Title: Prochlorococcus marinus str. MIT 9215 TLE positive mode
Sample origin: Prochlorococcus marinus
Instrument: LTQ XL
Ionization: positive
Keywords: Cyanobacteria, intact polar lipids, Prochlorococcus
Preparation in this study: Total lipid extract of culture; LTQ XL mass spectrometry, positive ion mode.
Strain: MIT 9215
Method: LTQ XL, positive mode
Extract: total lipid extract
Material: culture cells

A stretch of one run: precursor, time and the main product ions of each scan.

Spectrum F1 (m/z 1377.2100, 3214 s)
1187.789 -> I=183
1212.650 -> I=204
1263.832 -> I=227
1266.306 -> I=179
1277.053 -> I=354
1307.572 -> I=208
1315.953 -> I=292
1319.369 -> I=622
1332.688 -> I=1000
1334.333 -> I=450
1337.713 -> I=337
1339.997 -> I=188
1341.913 -> I=204
1343.551 -> I=878
1350.812 -> I=362
1352.034 -> I=213
1353.726 -> I=529
1354.714 -> I=276
1356.208 -> I=372
1357.407 -> I=687
1359.297 -> I=210
1361.603 -> I=204

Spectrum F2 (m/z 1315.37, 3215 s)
1102.307 -> I=176
1168.644 -> I=196
1172.075 -> I=242
1177.564 -> I=151
1252.367 -> I=151
1258.609 -> I=182
1267.163 -> I=160
1268.426 -> I=209
1269.210 -> I=256
1271.503 -> I=171
1275.115 -> I=212
1276.910 -> I=215
1279.991 -> I=190
1281.234 -> I=239
1282.177 -> I=759
1288.520 -> I=179
1289.437 -> I=1000
1290.516 -> I=184
1294.907 -> I=538
1296.026 -> I=248
1297.663 -> I=424
1301.349 -> I=277

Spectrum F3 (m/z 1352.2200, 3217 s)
1063.451 -> I=402
1117.925 -> I=650
1228.515 -> I=457
1243.696 -> I=482
1261.294 -> I=424
1287.631 -> I=481
1293.147 -> I=543
1294.442 -> I=443
1305.376 -> I=451
1306.295 -> I=612
1307.373 -> I=504
1308.326 -> I=976
1316.230 -> I=1000
1317.653 -> I=406
1321.154 -> I=596
1322.621 -> I=778
1325.604 -> I=721
1326.776 -> I=407
1329.329 -> I=497
1331.812 -> I=734
1333.836 -> I=446
1337.663 -> I=527

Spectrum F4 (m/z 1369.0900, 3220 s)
1027.207 -> I=249
1038.117 -> I=483
1201.914 -> I=232
1206.981 -> I=264
1213.478 -> I=423
1261.136 -> I=292
1284.442 -> I=292
1291.787 -> I=456
1293.898 -> I=421
1303.489 -> I=431
1311.823 -> I=318
1314.876 -> I=688
1315.571 -> I=321
1318.080 -> I=350
1319.266 -> I=464
1321.420 -> I=414
1322.395 -> I=277
1337.387 -> I=266
1346.653 -> I=1000
1349.065 -> I=588
1351.916 -> I=292
1367.335 -> I=275

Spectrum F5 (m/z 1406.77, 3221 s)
1149.937 -> I=221
1165.870 -> I=251
1200.423 -> I=235
1215.290 -> I=201
1257.322 -> I=201
1260.371 -> I=194
1263.215 -> I=307
1309.431 -> I=321
1312.461 -> I=468
1317.824 -> I=260
1322.733 -> I=207
1351.454 -> I=640
1361.067 -> I=198
1366.308 -> I=228
1368.628 -> I=987
1370.642 -> I=310
1371.517 -> I=833
1376.950 -> I=702
1379.851 -> I=229
1380.757 -> I=1000
1383.491 -> I=536
1384.908 -> I=493

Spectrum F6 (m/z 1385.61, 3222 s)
1129.173 -> I=394
1162.449 -> I=401
1194.624 -> I=494
1221.260 -> I=898
1256.711 -> I=602
1282.197 -> I=453
1286.555 -> I=473
1297.421 -> I=532
1317.333 -> I=407
1327.413 -> I=600
1335.214 -> I=790
1336.331 -> I=382
1337.155 -> I=1000
1343.695 -> I=683
1348.806 -> I=389
1350.873 -> I=399
1351.973 -> I=817
1359.416 -> I=414
1360.593 -> I=361
1362.414 -> I=454
1365.265 -> I=610
1366.340 -> I=487

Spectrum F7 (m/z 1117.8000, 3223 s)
914.378 -> I=372
980.597 -> I=645
981.709 -> I=574
992.503 -> I=279
1026.412 -> I=364
1047.509 -> I=251
1049.349 -> I=663
1050.443 -> I=307
1056.059 -> I=295
1056.767 -> I=268
1070.608 -> I=640
1071.527 -> I=584
1074.098 -> I=284
1080.969 -> I=490
1087.293 -> I=352
1093.388 -> I=304
1094.300 -> I=782
1096.882 -> I=1000
1099.682 -> I=321
1100.674 -> I=479
1107.660 -> I=313
1108.794 -> I=370

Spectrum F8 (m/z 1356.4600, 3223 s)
1169.085 -> I=368
1181.899 -> I=632
1184.098 -> I=609
1202.349 -> I=370
1230.677 -> I=417
1262.010 -> I=431
1272.204 -> I=567
1281.907 -> I=482
1286.247 -> I=406
1288.444 -> I=445
1294.526 -> I=927
1301.908 -> I=869
1309.505 -> I=948
1315.298 -> I=433
1316.920 -> I=784
1318.143 -> I=910
1322.430 -> I=701
1324.755 -> I=768
1327.749 -> I=695
1329.491 -> I=682
1337.163 -> I=414
1337.786 -> I=1000

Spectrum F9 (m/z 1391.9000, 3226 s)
1034.558 -> I=69
1222.561 -> I=71
1238.798 -> I=101
1250.705 -> I=96
1252.363 -> I=111
1280.507 -> I=72
1282.155 -> I=79
1283.383 -> I=72
1285.389 -> I=65
1317.239 -> I=74
1327.607 -> I=135
1337.169 -> I=88
1341.639 -> I=125
1344.151 -> I=75
1347.519 -> I=1000
1356.827 -> I=80
1362.896 -> I=350
1366.231 -> I=102
1368.171 -> I=117
1369.186 -> I=145
1373.146 -> I=89
1373.904 -> I=69

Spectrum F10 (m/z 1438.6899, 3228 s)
1142.632 -> I=96
1225.253 -> I=77
1244.624 -> I=86
1266.083 -> I=78
1305.828 -> I=159
1343.470 -> I=109
1369.417 -> I=138
1373.495 -> I=152
1378.308 -> I=101
1383.351 -> I=573
1398.066 -> I=137
1399.000 -> I=141
1402.392 -> I=149
1404.928 -> I=121
1406.270 -> I=114
1410.685 -> I=92
1412.091 -> I=94
1414.969 -> I=1000
1416.570 -> I=131
1418.291 -> I=100
1419.201 -> I=137
1425.008 -> I=113

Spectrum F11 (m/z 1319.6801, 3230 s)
758.896 -> I=294
866.136 -> I=308
878.003 -> I=286
978.013 -> I=502
1078.221 -> I=798
1090.080 -> I=901
1189.993 -> I=1000
1210.379 -> I=293
1213.671 -> I=444
1237.782 -> I=379
1243.843 -> I=292
1271.769 -> I=387
1278.959 -> I=423
1287.943 -> I=612
1290.731 -> I=486
1294.327 -> I=429
1296.465 -> I=283
1297.317 -> I=593
1298.314 -> I=720
1300.319 -> I=763
1301.277 -> I=672
1304.652 -> I=386

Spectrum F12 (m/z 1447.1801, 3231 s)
1194.649 -> I=291
1205.347 -> I=357
1213.572 -> I=433
1239.673 -> I=350
1295.386 -> I=311
1296.856 -> I=345
1328.264 -> I=351
1346.896 -> I=566
1371.330 -> I=250
1378.257 -> I=386
1384.154 -> I=424
1398.985 -> I=588
1409.599 -> I=865
1410.507 -> I=408
1414.340 -> I=278
1416.985 -> I=1000
1418.416 -> I=256
1422.628 -> I=614
1423.402 -> I=291
1424.975 -> I=341
1427.047 -> I=546
1428.035 -> I=481

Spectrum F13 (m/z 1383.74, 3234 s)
1152.124 -> I=164
1251.966 -> I=189
1300.680 -> I=217
1315.511 -> I=156
1321.074 -> I=825
1336.715 -> I=305
1339.931 -> I=233
1342.559 -> I=426
1346.611 -> I=167
1348.385 -> I=996
1349.550 -> I=387
1350.511 -> I=234
1352.401 -> I=240
1354.506 -> I=237
1355.487 -> I=163
1357.990 -> I=1000
1359.603 -> I=409
1361.585 -> I=571
1362.952 -> I=567
1363.684 -> I=322
1364.682 -> I=343
1365.912 -> I=163

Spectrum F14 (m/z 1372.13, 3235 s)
455.657 -> I=126
1030.382 -> I=137
1049.344 -> I=91
1075.905 -> I=94
1110.673 -> I=135
1232.649 -> I=104
1233.321 -> I=109
1247.084 -> I=111
1276.401 -> I=102
1284.819 -> I=146
1293.777 -> I=122
1302.477 -> I=164
1326.887 -> I=348
1338.318 -> I=1000
1339.211 -> I=309
1340.094 -> I=147
1343.518 -> I=245
1344.311 -> I=110
1347.499 -> I=132
1350.623 -> I=115
1351.958 -> I=128
1352.763 -> I=332

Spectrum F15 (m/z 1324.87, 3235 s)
993.889 -> I=66
1099.715 -> I=55
1122.796 -> I=64
1191.006 -> I=161
1225.202 -> I=53
1226.389 -> I=68
1248.374 -> I=62
1249.566 -> I=91
1252.684 -> I=62
1266.078 -> I=113
1274.198 -> I=52
1277.707 -> I=84
1278.474 -> I=57
1285.464 -> I=73
1288.687 -> I=119
1289.846 -> I=99
1298.369 -> I=69
1303.419 -> I=63
1304.658 -> I=183
1307.175 -> I=73
1307.806 -> I=70
1323.049 -> I=1000

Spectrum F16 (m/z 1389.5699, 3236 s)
893.776 -> I=119
1240.271 -> I=137
1259.290 -> I=152
1284.279 -> I=242
1299.872 -> I=581
1306.993 -> I=177
1316.867 -> I=253
1319.795 -> I=147
1321.107 -> I=118
1328.779 -> I=129
1333.126 -> I=172
1335.251 -> I=141
1342.866 -> I=171
1344.390 -> I=113
1352.113 -> I=227
1354.649 -> I=174
1355.625 -> I=279
1358.908 -> I=137
1361.740 -> I=1000
1365.582 -> I=253
1370.660 -> I=120
1375.417 -> I=457

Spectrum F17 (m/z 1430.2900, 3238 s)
928.539 -> I=110
955.356 -> I=86
1197.634 -> I=151
1265.881 -> I=96
1333.619 -> I=1000
1337.680 -> I=138
1351.424 -> I=128
1354.889 -> I=145
1357.703 -> I=108
1361.958 -> I=133
1366.366 -> I=142
1371.699 -> I=294
1377.020 -> I=100
1383.656 -> I=113
1393.721 -> I=90
1396.147 -> I=102
1398.864 -> I=742
1400.013 -> I=278
1401.861 -> I=187
1405.155 -> I=444
1411.507 -> I=140
1415.647 -> I=237

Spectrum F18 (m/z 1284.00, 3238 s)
896.592 -> I=499
1063.484 -> I=361
1080.118 -> I=586
1101.838 -> I=422
1146.600 -> I=431
1194.043 -> I=391
1206.538 -> I=833
1216.394 -> I=412
1234.834 -> I=418
1237.421 -> I=404
1241.449 -> I=410
1243.202 -> I=442
1246.678 -> I=457
1248.564 -> I=653
1250.192 -> I=376
1260.140 -> I=1000
1261.417 -> I=942
1262.064 -> I=562
1263.449 -> I=739
1264.314 -> I=705
1265.363 -> I=624
1272.638 -> I=373

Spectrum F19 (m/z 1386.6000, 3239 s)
1071.221 -> I=276
1180.459 -> I=251
1190.433 -> I=223
1196.749 -> I=216
1229.828 -> I=232
1238.342 -> I=239
1264.437 -> I=368
1279.428 -> I=352
1281.952 -> I=318
1311.725 -> I=313
1344.186 -> I=250
1346.899 -> I=300
1349.754 -> I=1000
1353.240 -> I=285
1354.429 -> I=488
1356.492 -> I=527
1358.938 -> I=325
1363.446 -> I=370
1364.453 -> I=335
1368.078 -> I=436
1371.172 -> I=231
1375.744 -> I=242

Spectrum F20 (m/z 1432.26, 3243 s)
714.280 -> I=89
957.442 -> I=99
1036.803 -> I=102
1069.125 -> I=94
1100.074 -> I=1000
1195.273 -> I=153
1208.618 -> I=101
1267.657 -> I=104
1275.690 -> I=104
1336.201 -> I=168
1376.820 -> I=131
1378.310 -> I=89
1378.977 -> I=748
1382.023 -> I=266
1386.490 -> I=184
1392.530 -> I=663
1395.901 -> I=467
1399.219 -> I=148
1400.560 -> I=170
1405.850 -> I=99
1408.579 -> I=94
1412.051 -> I=121

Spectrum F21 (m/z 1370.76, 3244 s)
617.280 -> I=171
746.020 -> I=202
1137.652 -> I=137
1214.521 -> I=302
1239.774 -> I=143
1274.310 -> I=158
1294.047 -> I=316
1295.814 -> I=410
1300.457 -> I=308
1319.731 -> I=132
1334.586 -> I=155
1336.151 -> I=213
1338.667 -> I=153
1339.857 -> I=900
1340.637 -> I=258
1341.879 -> I=506
1347.452 -> I=1000
1349.338 -> I=181
1351.343 -> I=333
1354.268 -> I=140
1357.336 -> I=150
1358.402 -> I=136

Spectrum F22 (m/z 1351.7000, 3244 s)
1172.693 -> I=126
1177.042 -> I=87
1192.255 -> I=94
1204.784 -> I=96
1211.943 -> I=138
1281.162 -> I=137
1284.431 -> I=104
1288.465 -> I=99
1296.250 -> I=111
1303.038 -> I=95
1304.938 -> I=118
1311.584 -> I=92
1313.736 -> I=255
1318.987 -> I=1000
1322.214 -> I=171
1327.846 -> I=129
1330.225 -> I=218
1331.003 -> I=107
1332.410 -> I=86
1333.051 -> I=99
1333.917 -> I=83
1334.569 -> I=94

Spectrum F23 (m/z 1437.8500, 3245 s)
1173.148 -> I=82
1272.573 -> I=73
1306.371 -> I=74
1307.970 -> I=73
1319.107 -> I=72
1330.021 -> I=141
1347.102 -> I=424
1347.849 -> I=103
1353.238 -> I=178
1364.766 -> I=244
1379.155 -> I=105
1380.231 -> I=1000
1386.703 -> I=231
1389.569 -> I=490
1395.292 -> I=87
1401.211 -> I=139
1401.852 -> I=74
1403.531 -> I=300
1410.313 -> I=293
1412.503 -> I=69
1414.751 -> I=500
1416.782 -> I=135

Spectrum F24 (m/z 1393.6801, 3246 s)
1062.419 -> I=308
1141.150 -> I=323
1244.252 -> I=527
1257.911 -> I=386
1266.689 -> I=346
1285.546 -> I=321
1307.336 -> I=319
1325.668 -> I=491
1326.504 -> I=344
1328.441 -> I=334
1347.614 -> I=321
1348.738 -> I=489
1350.915 -> I=1000
1352.588 -> I=442
1360.382 -> I=399
1362.024 -> I=523
1364.420 -> I=794
1366.959 -> I=918
1368.254 -> I=689
1372.144 -> I=395
1373.373 -> I=508
1374.458 -> I=496

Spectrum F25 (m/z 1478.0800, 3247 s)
1136.467 -> I=67
1193.443 -> I=63
1233.944 -> I=78
1342.271 -> I=103
1372.141 -> I=86
1376.839 -> I=461
1385.036 -> I=81
1387.297 -> I=84
1397.974 -> I=69
1404.878 -> I=658
1408.421 -> I=66
1418.397 -> I=73
1423.368 -> I=154
1447.616 -> I=299
1449.586 -> I=71
1452.953 -> I=1000
1454.701 -> I=594
1458.598 -> I=107
1461.416 -> I=68
1463.248 -> I=92
1465.240 -> I=70
1476.160 -> I=63

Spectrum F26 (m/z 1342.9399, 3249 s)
1134.605 -> I=258
1164.202 -> I=254
1196.624 -> I=182
1212.631 -> I=220
1239.458 -> I=153
1255.407 -> I=232
1264.636 -> I=343
1272.319 -> I=157
1279.053 -> I=1000
1281.847 -> I=166
1285.355 -> I=186
1287.781 -> I=197
1297.373 -> I=157
1299.299 -> I=602
1303.428 -> I=176
1308.183 -> I=186
1309.170 -> I=262
1312.727 -> I=233
1321.253 -> I=180
1322.392 -> I=477
1326.648 -> I=843
1330.084 -> I=161

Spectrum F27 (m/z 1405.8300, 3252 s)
980.598 -> I=88
1072.361 -> I=113
1266.608 -> I=97
1308.641 -> I=210
1316.694 -> I=122
1325.926 -> I=98
1330.919 -> I=126
1334.903 -> I=104
1344.215 -> I=122
1349.563 -> I=160
1354.547 -> I=688
1358.218 -> I=144
1359.212 -> I=121
1362.973 -> I=134
1372.158 -> I=185
1372.860 -> I=105
1374.369 -> I=1000
1377.492 -> I=157
1379.549 -> I=237
1382.766 -> I=313
1387.099 -> I=132
1391.869 -> I=92

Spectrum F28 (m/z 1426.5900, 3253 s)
1048.164 -> I=166
1107.566 -> I=177
1197.850 -> I=175
1201.296 -> I=208
1264.901 -> I=262
1299.084 -> I=178
1308.779 -> I=179
1364.006 -> I=242
1368.496 -> I=270
1370.018 -> I=247
1372.878 -> I=1000
1379.220 -> I=189
1390.041 -> I=202
1390.991 -> I=458
1392.180 -> I=285
1396.024 -> I=363
1397.208 -> I=198
1399.010 -> I=199
1401.639 -> I=575
1403.925 -> I=188
1408.057 -> I=188
1424.033 -> I=771

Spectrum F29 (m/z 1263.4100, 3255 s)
797.472 -> I=368
1123.742 -> I=271
1160.656 -> I=330
1169.740 -> I=267
1173.714 -> I=338
1194.266 -> I=305
1201.441 -> I=688
1202.527 -> I=1000
1216.010 -> I=401
1217.036 -> I=712
1227.298 -> I=565
1228.679 -> I=290
1229.443 -> I=858
1231.679 -> I=408
1240.103 -> I=281
1241.113 -> I=352
1242.196 -> I=334
1243.425 -> I=382
1244.383 -> I=376
1246.730 -> I=345
1252.757 -> I=336
1254.277 -> I=283

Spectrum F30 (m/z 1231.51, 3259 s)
955.289 -> I=213
1093.176 -> I=420
1094.463 -> I=584
1103.539 -> I=236
1109.558 -> I=284
1115.211 -> I=228
1161.209 -> I=252
1171.027 -> I=277
1172.097 -> I=248
1176.782 -> I=224
1184.277 -> I=860
1188.234 -> I=345
1196.629 -> I=1000
1197.677 -> I=374
1201.160 -> I=640
1201.904 -> I=473
1202.669 -> I=467
1203.706 -> I=226
1206.518 -> I=221
1207.966 -> I=385
1208.912 -> I=207
1212.519 -> I=289
